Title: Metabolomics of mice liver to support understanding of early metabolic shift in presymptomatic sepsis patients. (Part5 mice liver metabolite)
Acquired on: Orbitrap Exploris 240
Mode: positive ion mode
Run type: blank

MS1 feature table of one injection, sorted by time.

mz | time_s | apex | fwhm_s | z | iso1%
622.365 | 407 | 1.0e5 | 3 | - | -
292.212 | 407 | 6.9e4 | 3 | - | -
244.154 | 407 | 6.5e4 | 29 | - | -
91.054 | 407 | 5.9e4 | 7 | - | -
227.091 | 407 | 5.7e4 | 3 | - | -
105.070 | 407 | 5.7e4 | 4 | - | -
216.123 | 407 | 3.1e4 | 3 | - | -
472.781 | 407 | 2.8e4 | 25 | - | -
215.125 | 408 | 3.5e5 | 5 | 1 | 11
88.022 | 408 | 2.3e5 | 3 | - | -
652.016 | 408 | 9.2e4 | 3 | 3 | 90
139.123 | 408 | 7.8e4 | 3 | - | -
239.175 | 408 | 5.2e4 | 4 | - | -
284.207 | 408 | 4.6e4 | 12 | - | -
365.105 | 408 | 2.9e4 | 76 | - | -
188.093 | 409 | 2.4e5 | 3 | - | -
328.233 | 409 | 1.7e5 | 4 | - | -
311.207 | 409 | 1.3e5 | 5 | - | -
297.217 | 409 | 1.1e5 | 3 | - | -
153.127 | 409 | 3.9e4 | 8 | - | -
239.089 | 409 | 3.5e4 | 34 | - | -
504.302 | 409 | 2.0e5 | 3 | 1 | 22
350.217 | 409 | 1.7e5 | 3 | - | -
143.070 | 409 | 9.5e4 | 5 | - | -
131.052 | 409 | 9.1e4 | 3 | - | -
594.369 | 409 | 8.2e4 | 3 | - | -
283.152 | 409 | 6.4e4 | 21 | - | -
192.102 | 409 | 5.3e4 | 9 | - | -
167.071 | 409 | 4.6e4 | 5 | - | -
253.105 | 409 | 3.2e4 | 16 | - | -
327.141 | 409 | 2.6e4 | 5 | - | -
139.050 | 409 | 2.5e4 | 5 | - | -
304.696 | 410 | 2.4e5 | 3 | - | -
296.183 | 410 | 1.8e5 | 3 | - | -
333.699 | 410 | 1.1e5 | 3 | - | -
342.212 | 410 | 8.2e4 | 3 | - | -
81.053 | 410 | 2.8e4 | 5 | - | -
355.288 | 410 | 2.8e4 | 11 | - | -
153.091 | 411 | 2.8e5 | 5 | - | -
152.107 | 411 | 2.5e5 | 3 | - | -
125.096 | 411 | 2.4e5 | 20 | - | -
202.144 | 411 | 2.3e5 | 4 | - | -
211.133 | 411 | 2.2e5 | 33 | - | -
135.080 | 411 | 1.8e5 | 4 | - | -
142.123 | 411 | 1.8e5 | 4 | - | -
159.102 | 411 | 1.5e5 | 3 | - | -
154.123 | 411 | 1.2e5 | 6 | - | -
203.128 | 411 | 1.1e5 | 4 | - | -
181.084 | 411 | 1.0e5 | 3 | - | -
231.123 | 411 | 8.1e4 | 3 | - | -
97.101 | 411 | 8.0e4 | 6 | - | -
182.118 | 411 | 7.9e4 | 9 | - | -
124.112 | 411 | 7.4e4 | 3 | - | -
79.054 | 411 | 5.2e4 | 8 | - | -
274.165 | 411 | 4.7e4 | 4 | - | -
260.149 | 411 | 3.9e4 | 26 | - | -
133.959 | 411 | 3.6e4 | 113 | - | -
255.157 | 411 | 2.9e4 | 7 | - | -
316.850 | 411 | 2.8e4 | 5 | - | -
219.123 | 411 | 2.6e4 | 8 | - | -
232.154 | 411 | 2.7e5 | 3 | - | -
141.091 | 411 | 2.7e5 | 8 | - | -
214.144 | 411 | 2.0e5 | 3 | - | -
757.448 | 411 | 1.2e5 | 2 | - | -
446.296 | 411 | 7.4e4 | 4 | - | -
254.138 | 411 | 5.8e4 | 4 | - | -
246.170 | 411 | 4.7e4 | 6 | - | -
187.133 | 412 | 1.5e5 | 5 | - | -
210.089 | 412 | 1.1e5 | 5 | - | -
757.405 | 412 | 8.4e4 | 3 | - | -
193.084 | 412 | 7.1e4 | 6 | - | -
242.115 | 412 | 6.9e4 | 4 | - | -
83.049 | 412 | 4.7e4 | 18 | - | -
229.107 | 412 | 4.4e4 | 3 | - | -
177.127 | 412 | 3.2e4 | 4 | - | -
326.709 | 413 | 4.3e5 | 3 | - | -
109.101 | 413 | 4.0e5 | 7 | - | -
335.223 | 413 | 2.1e5 | 3 | - | -
548.328 | 413 | 1.9e5 | 3 | - | -
318.196 | 413 | 1.5e5 | 3 | - | -
364.225 | 413 | 1.5e5 | 3 | - | -
255.120 | 413 | 1.1e5 | 5 | - | -
287.149 | 413 | 1.0e5 | 45 | - | -
67.054 | 413 | 5.7e4 | 5 | - | -
212.164 | 413 | 5.2e4 | 5 | - | -
216.159 | 413 | 5.0e4 | 3 | - | -
258.134 | 413 | 1.8e5 | 3 | - | -
372.259 | 413 | 1.8e5 | 4 | - | -
703.291 | 413 | 9.4e4 | 3 | - | -
781.435 | 413 | 8.4e4 | 4 | - | -
879.111 | 413 | 7.5e4 | 4 | - | -
163.039 | 413 | 6.2e4 | 14 | - | -
140.107 | 414 | 4.2e5 | 3 | - | -
95.085 | 414 | 4.0e5 | 7 | - | -
718.722 | 414 | 3.8e5 | 3 | 3 | 96
283.105 | 414 | 2.7e5 | 3 | - | -
112.112 | 414 | 1.3e5 | 3 | - | -
127.112 | 414 | 6.4e4 | 17 | - | -
181.086 | 414 | 5.1e4 | 6 | - | -
348.722 | 415 | 4.6e5 | 3 | 2 | 29
386.239 | 415 | 1.6e5 | 3 | - | -
237.170 | 415 | 1.4e5 | 8 | - | -
794.204 | 415 | 5.9e4 | 5 | - | -
113.071 | 415 | 5.2e4 | 107 | - | -
490.322 | 415 | 4.9e4 | 5 | - | -
136.990 | 415 | 4.8e4 | 92 | - | -
209.154 | 415 | 4.2e4 | 11 | - | -
237.110 | 415 | 3.8e4 | 18 | - | -
336.931 | 415 | 3.4e4 | 35 | - | -
234.134 | 415 | 4.3e5 | 3 | - | -
357.236 | 415 | 4.1e5 | 3 | - | -
239.089 | 415 | 2.1e5 | 3 | - | -
155.070 | 415 | 1.7e5 | 3 | - | -
111.044 | 415 | 9.3e4 | 4 | - | -
339.141 | 415 | 6.5e4 | 3 | - | -
70.065 | 415 | 5.7e4 | 123 | - | -
689.711 | 416 | 2.4e5 | 3 | 3 | 110
299.149 | 416 | 7.3e4 | 5 | - | -
192.972 | 416 | 3.9e4 | 33 | - | -
133.962 | 416 | 3.8e4 | 61 | - | -
298.163 | 417 | 2.8e5 | 3 | - | -
87.044 | 417 | 2.0e5 | 15 | - | -
408.252 | 417 | 2.0e5 | 3 | - | -
201.112 | 417 | 1.6e5 | 4 | - | -
416.285 | 417 | 1.3e5 | 3 | - | -
258.170 | 417 | 1.2e5 | 5 | - | -
166.086 | 417 | 5.6e4 | 24 | - | -
136.076 | 417 | 4.7e4 | 4 | - | -
294.179 | 417 | 4.7e5 | 3 | - | -
227.175 | 417 | 4.3e5 | 3 | - | -
370.736 | 417 | 3.3e5 | 3 | 2 | 37
740.464 | 417 | 2.9e5 | 3 | - | -
272.197 | 417 | 2.9e5 | 3 | - | -
199.180 | 417 | 2.7e5 | 39 | - | -
498.804 | 417 | 2.7e5 | 5 | 2 | 65
177.112 | 417 | 1.0e5 | 3 | - | -
223.094 | 417 | 8.5e4 | 27 | - | -
248.900 | 417 | 7.8e4 | 92 | - | -
182.154 | 417 | 6.9e4 | 3 | - | -
181.987 | 417 | 3.9e4 | 6 | - | -
453.344 | 418 | 4.4e5 | 3 | - | -
115.075 | 418 | 3.3e5 | 4 | - | -
182.190 | 418 | 3.0e5 | 3 | - | -
933.464 | 418 | 3.0e5 | 3 | - | -
84.960 | 418 | 1.9e5 | 126 | - | -
151.075 | 418 | 1.0e5 | 10 | - | -
216.100 | 418 | 6.4e4 | 7 | - | -
198.149 | 418 | 5.9e4 | 18 | - | -
936.579 | 418 | 5.9e4 | 5 | - | -
231.135 | 418 | 5.3e4 | 4 | - | -
933.348 | 419 | 3.7e5 | 3 | - | -
933.406 | 419 | 2.9e5 | 4 | 1 | 20
933.228 | 419 | 2.8e5 | 3 | - | -
933.288 | 419 | 2.7e5 | 3 | - | -
179.070 | 419 | 2.3e5 | 4 | - | -
933.524 | 419 | 2.1e5 | 3 | - | -
933.585 | 419 | 1.9e5 | 5 | 1 | 72
933.701 | 419 | 1.7e5 | 3 | 1 | 94
933.642 | 419 | 1.6e5 | 3 | - | -
936.640 | 419 | 1.4e5 | 3 | - | -
934.758 | 419 | 1.1e5 | 3 | - | -
933.171 | 419 | 1.0e5 | 3 | - | -
260.186 | 419 | 6.1e4 | 3 | - | -
246.862 | 419 | 4.9e4 | 33 | - | -
267.121 | 419 | 4.4e4 | 7 | - | -
152.969 | 419 | 4.3e4 | 7 | - | -
392.749 | 419 | 1.8e5 | 3 | - | -
784.490 | 419 | 1.5e5 | 3 | - | -
934.817 | 419 | 1.5e5 | 3 | - | -
281.196 | 419 | 1.4e5 | 7 | - | -
886.869 | 419 | 1.0e5 | 3 | - | -
216.085 | 419 | 5.3e4 | 171 | - | -
936.872 | 419 | 4.6e4 | 5 | - | -
426.213 | 420 | 2.4e5 | 3 | - | -
242.223 | 420 | 2.2e5 | 3 | - | -
342.189 | 420 | 1.9e5 | 3 | - | -
886.668 | 420 | 1.2e5 | 3 | - | -
72.044 | 420 | 8.0e4 | 175 | - | -
535.344 | 420 | 5.5e4 | 5 | - | -
195.099 | 421 | 3.2e5 | 3 | - | -
277.128 | 421 | 3.2e5 | 3 | - | -
252.207 | 421 | 3.2e5 | 3 | - | -
299.110 | 421 | 2.5e5 | 3 | - | -
294.155 | 421 | 1.8e5 | 3 | - | -
240.121 | 421 | 1.8e5 | 3 | - | -
414.762 | 421 | 1.4e5 | 3 | - | -
175.096 | 421 | 1.1e5 | 3 | - | -
157.086 | 421 | 1.1e5 | 14 | - | -
197.079 | 421 | 9.6e4 | 4 | - | -
828.517 | 421 | 9.5e4 | 3 | - | -
173.081 | 421 | 8.6e4 | 5 | - | -
189.112 | 421 | 8.3e4 | 3 | - | -
460.312 | 421 | 8.0e4 | 3 | - | -
203.128 | 421 | 5.6e4 | 5 | - | -
448.291 | 421 | 4.9e4 | 4 | - | -
157.122 | 421 | 3.8e4 | 5 | - | -
227.212 | 421 | 3.1e5 | 3 | - | -
294.215 | 421 | 3.0e5 | 3 | - | -
116.107 | 421 | 2.0e5 | 6 | - | -
474.291 | 421 | 1.3e5 | 3 | - | -
